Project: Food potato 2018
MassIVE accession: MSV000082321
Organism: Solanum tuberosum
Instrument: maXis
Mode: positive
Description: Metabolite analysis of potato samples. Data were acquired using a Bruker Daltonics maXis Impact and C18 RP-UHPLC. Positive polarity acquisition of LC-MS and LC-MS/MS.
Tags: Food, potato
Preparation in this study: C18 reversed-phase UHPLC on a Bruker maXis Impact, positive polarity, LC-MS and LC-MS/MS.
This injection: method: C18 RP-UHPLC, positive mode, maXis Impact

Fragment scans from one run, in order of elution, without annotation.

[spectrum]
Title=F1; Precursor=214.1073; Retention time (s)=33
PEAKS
195.149:100
138.114:61
165.102:39
147.091:36
177.138:34
137.105:29
109.076:28
122.083:24
166.109:22
148.098:17

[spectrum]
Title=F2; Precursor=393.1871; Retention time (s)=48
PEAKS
393.188:100
288.134:56
289.118:56
191.082:47
331.139:43
148.076:28
391.190:24
332.157:20
376.165:19
146.060:17

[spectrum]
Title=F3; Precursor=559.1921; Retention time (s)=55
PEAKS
188.070:100
205.097:29
189.073:14
146.060:12
159.091:4
206.099:4

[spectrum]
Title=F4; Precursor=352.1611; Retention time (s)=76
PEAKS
275.101:100
336.121:87
178.050:83
307.093:71
352.161:57
234.087:56
318.107:51
191.081:34
114.103:32
148.075:30

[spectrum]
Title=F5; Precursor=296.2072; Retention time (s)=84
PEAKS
237.159:100
163.121:68
296.206:24
191.117:24
219.111:22
219.149:21
120.080:14
238.161:13
261.170:10
237.125:10

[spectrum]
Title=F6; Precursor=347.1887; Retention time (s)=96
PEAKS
123.044:100
222.111:65
161.107:32
290.149:29
165.056:23
347.189:17
332.169:12
293.187:11
112.109:11
166.087:9

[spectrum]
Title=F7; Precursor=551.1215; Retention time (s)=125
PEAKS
163.038:100
429.068:16
195.112:16
164.042:14
411.059:13
273.027:7
135.043:6
249.028:5
145.027:4
405.073:4

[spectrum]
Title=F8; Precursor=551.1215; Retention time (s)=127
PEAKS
163.038:100
429.069:17
411.059:15
164.041:10
273.027:8
393.048:8
145.028:7
405.069:6
135.043:6
249.026:5

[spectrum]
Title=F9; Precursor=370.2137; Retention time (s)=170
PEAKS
250.142:100
309.191:37
310.164:30
222.146:27
206.153:22
266.175:22
232.131:19
220.133:19
136.074:16
204.136:16

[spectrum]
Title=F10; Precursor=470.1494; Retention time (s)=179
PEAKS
130.048:100
208.058:67
220.094:41
222.069:36
163.038:34
336.071:32
238.069:31
399.105:27
253.032:27
355.075:24

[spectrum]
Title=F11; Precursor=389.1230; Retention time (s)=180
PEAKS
130.048:100
241.033:61
84.044:59
253.033:50
355.076:48
213.997:40
270.059:35
238.087:32
222.069:24
177.032:17

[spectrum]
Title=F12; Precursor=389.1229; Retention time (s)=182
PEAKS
130.049:100
84.044:56
241.033:55
355.075:48
253.034:45
213.998:41
270.060:39
238.088:37
222.067:19
199.071:14

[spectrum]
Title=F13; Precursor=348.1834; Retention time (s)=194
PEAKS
123.043:100
222.110:70
293.184:24
165.052:10
223.114:9
124.046:7
137.058:6
112.111:5
129.137:4
294.186:4

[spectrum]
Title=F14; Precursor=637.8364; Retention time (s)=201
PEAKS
222.111:100
147.075:81
129.101:78
293.185:61
219.146:59
326.169:58
308.159:56
325.186:46
440.210:39
183.148:39

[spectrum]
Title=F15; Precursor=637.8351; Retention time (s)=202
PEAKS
222.110:100
293.183:56
219.147:47
621.320:28
291.168:28
223.113:18
457.279:15
150.090:14
323.087:13
439.265:13

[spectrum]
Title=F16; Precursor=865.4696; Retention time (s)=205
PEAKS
865.469:100
129.101:44
185.163:15
570.320:15
456.277:12
246.143:12
147.075:11
502.294:10
792.435:9
759.397:9

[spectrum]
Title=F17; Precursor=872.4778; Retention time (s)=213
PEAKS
869.501:100
868.494:61
870.503:37
872.478:30
129.101:21
147.043:12
271.055:8
293.102:7
456.281:6
766.911:5

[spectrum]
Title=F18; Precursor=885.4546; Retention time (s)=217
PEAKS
271.057:100
725.200:17
433.109:15
882.476:14
272.061:14
883.478:9
726.209:7
585.281:7
866.481:5
762.391:5

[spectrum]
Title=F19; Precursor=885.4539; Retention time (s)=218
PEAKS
271.057:100
272.060:13
725.202:12
433.109:11
882.478:11
883.478:6
726.204:5
866.484:4
371.151:3

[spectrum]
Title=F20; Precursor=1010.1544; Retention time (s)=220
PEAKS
1010.153:100
110.070:71
324.128:62
209.101:54
181.108:32
159.090:27
1006.148:16
966.632:16
147.044:12
325.127:11

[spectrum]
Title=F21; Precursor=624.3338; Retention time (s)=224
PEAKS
622.023:100
540.000:11
477.986:4
558.012:4

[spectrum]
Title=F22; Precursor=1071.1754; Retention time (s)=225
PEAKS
1069.674:100
563.216:72
377.153:48
1069.422:44
110.070:30
448.190:23
349.159:20
564.220:20
159.090:19
1071.176:14

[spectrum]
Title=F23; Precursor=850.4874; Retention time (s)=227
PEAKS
850.487:100
159.089:2
249.098:2
563.210:1
435.161:1
120.080:1
130.063:1
377.155:1
110.069:1
221.102:1

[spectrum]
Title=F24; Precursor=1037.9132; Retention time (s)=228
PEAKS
1037.912:100
249.096:96
435.159:92
221.101:65
320.133:34
159.090:24
436.161:19
250.097:12
120.080:11
130.063:11

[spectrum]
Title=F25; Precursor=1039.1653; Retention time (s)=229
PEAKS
249.096:100
435.160:99
221.101:69
1037.661:65
320.132:39
159.090:22
1037.411:22
436.162:19
250.099:15
120.080:14

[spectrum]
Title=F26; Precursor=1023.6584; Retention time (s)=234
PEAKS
1023.656:100
249.096:99
435.159:84
221.101:62
320.133:37
159.090:24
436.161:20
1019.401:14
250.100:13
1019.651:12

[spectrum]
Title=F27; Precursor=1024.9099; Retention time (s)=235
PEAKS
435.158:100
249.096:99
1023.403:69
221.101:63
320.133:40
159.090:32
1023.154:32
436.160:17
250.101:15
1019.402:14

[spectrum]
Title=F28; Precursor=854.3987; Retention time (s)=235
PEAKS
315.193:100
297.182:72
233.153:52
159.090:40
287.198:38
120.080:30
221.101:27
145.048:27
852.499:25
697.308:25

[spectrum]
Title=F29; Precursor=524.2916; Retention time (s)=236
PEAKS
398.339:100
399.342:33
85.029:6
145.048:5
129.053:5
127.038:5
400.340:3
453.741:3

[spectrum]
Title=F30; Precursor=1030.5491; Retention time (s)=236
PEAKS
1030.549:100
1028.528:2
147.042:1

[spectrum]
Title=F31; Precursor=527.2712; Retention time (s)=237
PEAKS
398.339:100
527.270:45
399.343:28
129.051:7
145.047:7
85.028:7
136.073:6
400.345:6
120.079:5
127.037:5

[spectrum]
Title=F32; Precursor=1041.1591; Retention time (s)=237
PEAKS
563.216:100
1041.160:80
377.154:62
159.090:57
564.220:34
448.194:33
120.080:28
175.106:28
110.070:28
233.126:27

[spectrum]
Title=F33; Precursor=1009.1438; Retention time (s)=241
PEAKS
435.159:100
249.096:77
1009.144:62
221.101:44
159.090:39
320.133:28
436.162:22
120.079:17
175.105:17
130.064:16

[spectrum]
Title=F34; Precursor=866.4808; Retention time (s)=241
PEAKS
866.482:100

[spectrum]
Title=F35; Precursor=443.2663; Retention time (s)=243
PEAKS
398.339:100
399.342:29
400.345:5
85.028:4
129.053:4

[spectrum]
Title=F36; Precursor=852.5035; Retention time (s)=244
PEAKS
852.505:100
850.487:6

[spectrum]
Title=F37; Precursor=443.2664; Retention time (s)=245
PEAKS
398.338:100
399.343:38
400.346:10
129.051:6
399.305:6

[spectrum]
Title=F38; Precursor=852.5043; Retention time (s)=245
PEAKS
852.505:100
852.895:2
852.997:1

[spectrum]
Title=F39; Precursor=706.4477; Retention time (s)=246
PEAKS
706.448:100
704.430:2

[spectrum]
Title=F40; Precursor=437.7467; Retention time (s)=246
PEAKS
398.339:100
399.343:32
85.027:11
437.745:6
71.050:5
129.056:5
147.063:3
129.102:3
98.097:3

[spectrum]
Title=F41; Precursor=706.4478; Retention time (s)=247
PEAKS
706.447:100
704.430:10
129.100:1
120.080:1
147.076:1
183.148:1

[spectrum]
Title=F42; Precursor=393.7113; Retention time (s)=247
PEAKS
164.992:100
209.018:93
227.032:50

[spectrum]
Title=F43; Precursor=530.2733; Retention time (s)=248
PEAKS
398.339:100
136.075:23
399.343:21
129.100:16
129.017:10
84.078:8
222.109:7
460.224:6
175.021:6
291.174:5

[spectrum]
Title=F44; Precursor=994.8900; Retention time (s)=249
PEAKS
435.159:100
249.096:96
159.089:70
994.887:54
221.102:47
320.134:36
378.202:30
436.163:26
120.079:25
130.064:21

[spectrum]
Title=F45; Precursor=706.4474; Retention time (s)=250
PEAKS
706.448:100

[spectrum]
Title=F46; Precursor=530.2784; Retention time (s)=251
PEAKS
398.337:100
120.079:83
326.168:58
399.342:31
110.070:29
166.085:25
173.127:24
136.073:20
397.240:18
425.237:18

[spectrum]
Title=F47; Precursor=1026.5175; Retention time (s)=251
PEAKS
1026.519:100
869.483:3
415.319:3
249.098:3
1024.509:3
435.160:2
221.094:2
257.099:1
213.162:1
870.487:1

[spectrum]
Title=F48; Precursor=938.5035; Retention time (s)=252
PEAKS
938.503:100
894.515:4
895.518:2
896.513:1
936.492:1

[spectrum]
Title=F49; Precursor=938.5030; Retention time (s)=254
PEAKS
938.503:100
894.514:6
895.517:3
896.517:1

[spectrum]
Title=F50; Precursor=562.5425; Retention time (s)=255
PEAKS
120.079:100
560.391:49
166.085:27
136.074:25
110.070:22
193.095:21
237.133:12
398.333:10
350.215:10
245.128:9

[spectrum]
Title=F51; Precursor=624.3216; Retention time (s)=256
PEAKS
622.024:100
540.001:11
558.013:4
477.987:4

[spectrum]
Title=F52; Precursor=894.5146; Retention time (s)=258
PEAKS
894.514:100
116.069:2
892.502:1
120.079:1
129.099:1
136.074:1
187.143:1

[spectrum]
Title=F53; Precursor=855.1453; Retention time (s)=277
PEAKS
852.503:100
853.508:65
116.070:16
120.080:9
129.099:8
136.075:7
217.131:5

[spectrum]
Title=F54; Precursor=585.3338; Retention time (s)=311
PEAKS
371.215:100
123.115:36
202.107:34
324.214:34
585.332:33
372.219:22
325.220:14
397.234:8
133.049:5
124.118:5

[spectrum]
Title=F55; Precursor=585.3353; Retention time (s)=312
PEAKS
216.122:100
371.214:24
585.334:23
159.063:15
202.109:13
123.116:12
217.127:12
324.218:8
372.224:5
115.038:4

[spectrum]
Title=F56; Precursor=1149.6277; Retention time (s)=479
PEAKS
552.498:100
553.500:36
1149.625:15
261.037:12
162.076:10
598.136:9
554.501:8

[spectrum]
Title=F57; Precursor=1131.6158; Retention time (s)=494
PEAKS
534.487:100
516.477:42
535.492:33
598.135:25
1131.615:21
262.253:20
261.035:17
162.075:16
517.481:13
952.537:11

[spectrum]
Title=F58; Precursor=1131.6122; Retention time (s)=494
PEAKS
534.487:100
516.476:46
535.492:32
262.253:25
598.137:21
1131.613:18
261.036:17
517.480:15
162.075:15
952.534:8

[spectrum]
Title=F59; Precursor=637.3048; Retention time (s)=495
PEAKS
581.243:100
637.305:38
582.246:35
525.179:34
393.086:32
337.023:23
526.181:10
583.248:7
394.090:6
469.116:5

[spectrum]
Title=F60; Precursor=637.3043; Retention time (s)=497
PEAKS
581.242:100
393.086:42
525.179:35
337.023:34
582.246:32
637.305:31
526.183:10
147.116:9
394.089:7
469.116:6

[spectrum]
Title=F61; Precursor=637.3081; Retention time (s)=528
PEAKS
637.304:100
449.149:19
450.152:7
581.242:7
203.052:4

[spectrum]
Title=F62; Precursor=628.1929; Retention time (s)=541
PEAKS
355.069:100
299.063:54
223.064:52
285.009:46
356.070:42
225.043:28
359.027:26
357.067:19
371.102:18
300.062:16

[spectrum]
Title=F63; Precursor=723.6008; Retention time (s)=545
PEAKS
723.601:100
365.107:3

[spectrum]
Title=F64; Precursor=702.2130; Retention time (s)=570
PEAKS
355.069:100
223.063:49
299.062:47
359.031:47
285.009:36
371.103:29
356.072:28
429.089:20
357.068:20
360.028:19

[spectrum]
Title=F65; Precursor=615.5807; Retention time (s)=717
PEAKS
615.581:100
107.967:4

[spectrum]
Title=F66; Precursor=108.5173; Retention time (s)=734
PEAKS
57.937:100
97.009:76
101.948:64
106.014:52
88.004:33
99.947:30
72.939:24
90.945:23
98.950:22
102.956:18
